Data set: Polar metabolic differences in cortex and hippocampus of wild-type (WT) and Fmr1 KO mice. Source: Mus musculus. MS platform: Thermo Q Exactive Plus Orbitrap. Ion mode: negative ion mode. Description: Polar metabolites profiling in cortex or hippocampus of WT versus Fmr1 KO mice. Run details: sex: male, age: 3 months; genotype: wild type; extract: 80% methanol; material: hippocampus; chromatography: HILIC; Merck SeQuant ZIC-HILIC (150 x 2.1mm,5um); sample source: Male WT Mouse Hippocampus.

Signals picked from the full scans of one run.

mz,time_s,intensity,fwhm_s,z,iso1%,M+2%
106.040,4,4.5e6,10,-,-,-
107.035,24,8.2e5,12,-,-,-
83.024,24,7.1e5,15,1,4,-
109.039,24,4.8e5,7,-,-,-
166.053,25,8.9e5,20,-,-,-
132.056,25,6.4e5,28,-,-,-
83.024,30,6.8e5,6,-,-,-
109.039,30,5.1e5,6,-,-,-
102.055,36,5.4e5,10,-,-,-
93.033,37,1.4e6,13,-,-,-
83.024,42,4.5e5,15,-,-,-
76.969,44,5.5e5,35,-,-,-
107.035,47,4.9e5,7,-,-,-
89.023,49,8.5e5,41,-,-,-
102.055,52,5.9e5,47,-,-,-
107.035,53,7.1e5,9,-,-,-
132.056,53,4.4e5,20,-,-,-
107.035,63,5.6e5,7,1,4,-
93.033,65,1.4e6,26,-,-,-
76.969,74,4.8e5,188,-,-,-
107.035,77,3.9e5,6,-,-,-
106.040,80,1.3e6,12,-,-,-
778.515,84,6.0e5,12,1,46,13
832.515,84,3.8e5,10,-,-,-
834.531,85,9.5e6,13,1,54,18
473.283,85,4.6e6,9,1,30,6
416.761,85,4.2e6,9,2,50,-
806.547,85,3.2e6,17,1,48,15
857.520,85,2.2e6,13,1,53,-
822.542,85,2.1e6,17,1,47,16
883.535,85,1.6e6,13,1,53,-
804.531,85,4.4e5,16,1,49,-
379.753,86,8.8e5,11,2,44,-
465.304,86,5.0e5,9,1,29,3
393.263,86,4.3e5,10,-,-,-
885.551,87,8.1e6,16,1,52,16
760.514,87,1.6e6,13,1,44,18
786.530,87,1.6e6,13,1,44,-
810.530,87,1.4e6,13,1,47,25
888.625,87,9.7e5,19,1,50,-
838.562,87,6.2e5,13,1,50,20
404.761,87,6.1e5,10,2,62,-
833.520,87,4.1e5,13,-,-,-
862.610,87,3.8e5,21,1,51,-
393.769,87,1.4e6,11,2,49,-
788.546,88,2.6e6,14,1,42,12
392.761,88,9.5e5,10,-,-,-
878.604,88,8.0e5,20,-,-,-
421.226,88,7.6e5,10,1,21,-
859.527,88,4.3e5,13,1,23,-
98.396,88,3.7e5,13,-,-,-
339.200,88,7.2e6,20,1,21,2
482.254,90,2.3e6,12,2,53,-
468.239,90,4.4e5,13,2,67,-
93.033,91,1.3e6,4,-,-,-
770.924,91,1.0e6,11,2,78,-
497.242,91,5.5e5,13,2,70,-
325.184,91,1.2e7,21,-,-,-
374.245,91,2.7e6,15,1,21,-
771.932,93,7.0e6,11,2,81,-
938.485,93,2.3e6,11,2,89,-
734.914,93,1.4e6,11,2,79,-
785.948,93,4.5e5,13,2,75,-
327.180,94,5.1e5,20,-,-,-
879.609,94,3.9e5,23,1,45,-
326.188,94,2.3e6,22,1,10,-
283.264,95,3.0e7,23,1,20,2
311.169,95,1.6e7,20,-,-,-
293.179,95,7.9e5,20,1,18,7
890.639,95,4.5e5,24,-,-,-
353.200,95,4.4e5,20,1,23,-
309.174,96,8.1e5,18,-,-,-
269.248,96,6.9e5,21,-,-,-
307.158,96,4.7e5,14,1,17,-
304.236,96,4.2e5,20,1,13,-
101.999,97,4.2e6,6,-,-,-
265.148,97,6.8e6,16,1,14,5
313.164,97,7.7e5,19,-,-,-
917.480,98,9.4e7,13,2,95,-
255.233,98,5.2e7,20,1,17,-
297.153,98,7.7e6,17,1,17,2
916.473,98,7.0e6,11,2,98,-
312.172,98,3.0e6,20,1,11,6
102.055,98,2.6e6,9,-,-,-
303.233,98,1.9e6,19,-,-,-
281.249,98,1.7e6,23,1,20,12
102.111,98,1.2e6,11,-,-,-
89.023,98,8.3e5,30,-,-,-
930.486,98,6.5e5,14,2,103,-
611.317,98,1.7e6,11,3,91,-
600.324,98,1.1e6,27,-,-,-
337.133,98,4.5e5,13,1,16,-
931.495,100,6.3e6,17,2,101,-
93.033,100,1.3e6,9,-,-,-
903.464,100,1.1e6,13,2,74,-
736.356,100,6.5e5,10,3,133,-
253.217,100,5.0e5,19,1,21,79
241.217,100,8.2e5,17,1,21,-
227.201,101,2.5e6,16,-,-,-
205.159,101,1.7e6,36,-,-,-
